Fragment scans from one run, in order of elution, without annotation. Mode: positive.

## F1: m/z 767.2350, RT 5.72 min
mz = 395.1093 365.0615 396.1106 380.0844 366.0740 239.1539 395.1704 397.1113 306.1940 501.7331 345.2401 581.6769 232.1042 260.1208
Relative intensity = 100 25 16 13 7 5 4 4 3 3 3 2 2 2

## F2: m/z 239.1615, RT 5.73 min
mz = 239.1617 193.1270 175.1137 145.1115 97.0645 221.1505 149.0955 157.1005 105.0710 182.1250 133.0976 170.9484 199.9948 225.0408
Relative intensity = 100 11 9 9 8 8 7 7 6 6 6 6 6 4

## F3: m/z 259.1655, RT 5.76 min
mz = 259.1654 166.1240 240.1826 234.9606 213.0980 252.0133 181.1565 250.1962 184.0916 257.1475 243.0611 254.1647 201.0577 242.2072
Relative intensity = 100 12 12 11 10 9 8 8 7 7 7 6 5 5

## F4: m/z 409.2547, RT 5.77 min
mz = 409.2521 157.1242 391.2586 352.1833 254.0939 259.1657 389.1018 393.2670 350.2072 286.0339 390.0180
Relative intensity = 100 16 12 11 10 10 9 8 7 7 5

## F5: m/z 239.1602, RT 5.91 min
mz = 239.1623 195.0899 192.0936 182.0178 164.0257 222.0578 197.0403 236.1198 196.9923 205.9757 140.9960 152.0495 226.9314 197.0250
Relative intensity = 100 14 11 9 9 9 8 8 7 7 7 7 6 6

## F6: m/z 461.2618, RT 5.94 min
mz = 335.2539 336.2612 163.1532 133.1052 201.0466 337.2661 212.0119 279.2715 98.9849 109.1069 217.1920 95.0939 445.1693 121.1008
Relative intensity = 100 20 11 9 9 9 8 8 8 7 7 7 7 6

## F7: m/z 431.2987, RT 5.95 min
mz = 431.2983 429.2825 428.3468 406.2021 409.3092 413.2259 410.3090 303.9651 233.0640 369.1227 405.2041 426.3371 388.1415 397.1097
Relative intensity = 100 12 2 1 1 1 1 1 1 1 1 1 1 1

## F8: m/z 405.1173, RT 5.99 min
mz = 405.1216 357.0598 375.0755 347.0711 332.0640 373.0975 195.0381 235.1163 341.3765 145.1176 313.0753 285.0879 331.1237 163.0247
Relative intensity = 100 33 28 20 17 13 12 12 12 11 9 8 8 8

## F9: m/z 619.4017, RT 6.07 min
mz = 619.4018 617.3861 329.9374 518.1157 393.9475 498.1349 516.5463 433.0948 327.1863 420.1199 179.0098 462.0495 482.1144 244.9252
Relative intensity = 100 6 3 3 3 3 3 3 3 3 2 2 2 2

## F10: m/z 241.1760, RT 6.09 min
mz = 139.0723 81.0311 241.1731 183.1341 142.0590 153.0883 168.1078 136.0425 226.0284 184.1360 151.0725 197.0114 126.9750 116.0540
Relative intensity = 100 78 58 50 28 27 8 7 6 6 6 6 5 5

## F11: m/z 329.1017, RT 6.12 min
mz = 268.0731 296.0645 297.0673 314.0840 240.0736 206.9199 135.0735 313.0668 316.0936 224.9324 281.0262 99.9898 298.0674 169.0643
Relative intensity = 100 63 36 36 19 18 17 17 17 16 15 14 14 14

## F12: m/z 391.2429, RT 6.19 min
mz = 391.2433 389.1241 331.0701 359.0826 356.0881 343.0428 389.2261 328.0966 389.1608 297.0896 210.8398 285.0738 342.0750 245.0500
Relative intensity = 100 41 33 29 18 14 13 13 12 10 10 10 9 9

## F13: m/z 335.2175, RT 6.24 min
mz = 335.2157 333.2007 287.0521 150.9796 267.7777 222.9415 273.1848 200.1190 117.0873 195.1001
Relative intensity = 100 22 10 9 8 6 6 5 5 5

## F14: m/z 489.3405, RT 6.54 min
mz = 489.3415 487.3159 448.0235 477.2395 438.9151 395.0431 448.7056 389.1398 469.8075 485.3354 404.8041 474.2841
Relative intensity = 100 11 3 2 2 2 2 2 2 1 1 1

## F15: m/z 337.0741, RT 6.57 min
mz = 337.0765 335.2401 173.1303 334.2432 292.1192 228.0349 283.0366 335.0441 175.1470 331.7661 166.1532
Relative intensity = 100 13 9 8 7 7 6 6 5 5 4

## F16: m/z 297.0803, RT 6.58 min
mz = 283.0276 281.0452 266.9947 282.0459 265.0205 210.0083 227.0387 277.2144 227.0201 284.0346 225.0418 285.0138 282.0706 268.9895
Relative intensity = 100 56 47 32 27 25 23 23 20 19 18 17 16 15

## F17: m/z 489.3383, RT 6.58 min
mz = 489.3392 487.3127 345.0973 286.0848 473.2965 378.9480 380.1800 349.1623 285.1006 334.0282 471.1674 156.9371 438.9693 292.9096
Relative intensity = 100 14 10 7 6 5 5 4 4 4 4 4 4 4

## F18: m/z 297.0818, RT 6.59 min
mz = 266.9961 283.0287 225.0407 281.0500 284.0281 265.0143 248.9913 282.0512 227.0563 285.0330 207.0322 249.9893 267.9890 266.0221
Relative intensity = 100 83 59 58 49 22 21 18 18 17 15 14 14 12

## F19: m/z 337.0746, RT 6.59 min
mz = 337.0745 225.0540 196.0347 299.0592 111.0706 267.0484 108.0920 264.9854 206.0157 195.0328 321.0047 335.2795 178.9596 302.0608
Relative intensity = 100 6 4 4 3 3 3 3 3 2 2 2 2 2

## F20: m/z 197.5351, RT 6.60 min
mz = 195.0341 186.0289 196.0257 167.0060 188.9674 75.0255 119.0797 148.9857 82.0729 137.0535 137.9596 151.1472 151.0295 185.0168
Relative intensity = 100 62 20 9 8 7 7 7 6 6 6 6 5 5

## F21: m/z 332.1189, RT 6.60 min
mz = 223.0620 225.0423 299.0593 301.0594 195.0319 207.0333 226.0429 298.0779 297.0812 224.0607 208.9899 177.0226 283.0280 186.0231
Relative intensity = 100 87 42 24 23 21 20 15 15 12 11 10 10 10

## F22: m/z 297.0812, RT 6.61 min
mz = 267.0000 225.0427 283.0308 281.0521 284.0323 209.0126 227.0335 297.0797 268.9926 192.9797 223.0167 267.9966 210.9938 266.0390
Relative intensity = 100 77 77 62 23 19 15 14 12 10 10 9 8 8

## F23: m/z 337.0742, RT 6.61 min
mz = 337.0730 226.0442 225.0519 335.2140 227.0298 236.9245 229.0400 223.0880 251.1046 334.1293 335.0633 207.9806 235.0331 258.0266
Relative intensity = 100 6 5 4 4 3 3 3 3 2 2 2 2 2

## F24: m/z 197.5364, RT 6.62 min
mz = 186.0276 195.0304 167.0518 132.9654 187.0323 130.9816 79.0550 133.0094 151.0240 148.9785 149.9902 161.1347 169.0298 196.0352
Relative intensity = 100 92 12 11 10 9 8 8 8 8 6 6 6 6

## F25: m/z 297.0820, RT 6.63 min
mz = 297.0817 281.0514 267.0030 225.0431 283.0284 265.0190 285.0337 266.0081 207.0351 284.0289 251.9806 220.0317 163.0284 228.1074
Relative intensity = 100 64 36 27 24 21 18 15 14 14 13 12 11 11

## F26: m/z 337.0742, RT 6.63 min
mz = 337.0738 273.1927 141.0912 193.9937 147.1211 291.2009 217.1464 124.9926 205.0832 225.0405 287.0269 276.3214 335.2170
Relative intensity = 100 8 7 7 7 7 6 5 5 5 4 3 3

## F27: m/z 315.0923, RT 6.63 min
mz = 225.0438 223.0624 224.0590 299.0635 267.0032 207.0350 281.0529 300.0594 227.0359 297.0789 209.0142 217.9604 230.9445 285.0111
Relative intensity = 100 76 23 20 17 16 14 13 11 10 7 7 7 6

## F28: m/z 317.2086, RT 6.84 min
mz = 317.2041 225.0429 279.2319 199.1241 207.1419 300.2031 301.1930 187.1121 299.0730 178.9657 309.0178 229.1460 259.0784 270.1342
Relative intensity = 100 14 11 9 8 8 8 8 7 7 7 6 6 6

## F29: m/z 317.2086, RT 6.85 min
mz = 317.2093 315.1843 106.0413 223.0638 230.9955 301.1267 308.6631 209.1155 221.0849 225.0367 159.0077 311.9091 299.1951 226.0387
Relative intensity = 100 17 12 12 10 9 9 8 8 8 7 7 7 6

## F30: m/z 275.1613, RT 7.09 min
mz = 275.1631 147.1319 175.0358 241.0343 107.0459 173.0586 247.0570 151.1474 188.0256 215.0235 273.1745 108.8449 195.1346 273.1063
Relative intensity = 100 10 10 10 8 7 7 6 6 6 6 6 6 6

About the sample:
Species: Citrus sinensis
MS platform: maXis 4G
Material: leaf
Extract: ethanol (100%)
Data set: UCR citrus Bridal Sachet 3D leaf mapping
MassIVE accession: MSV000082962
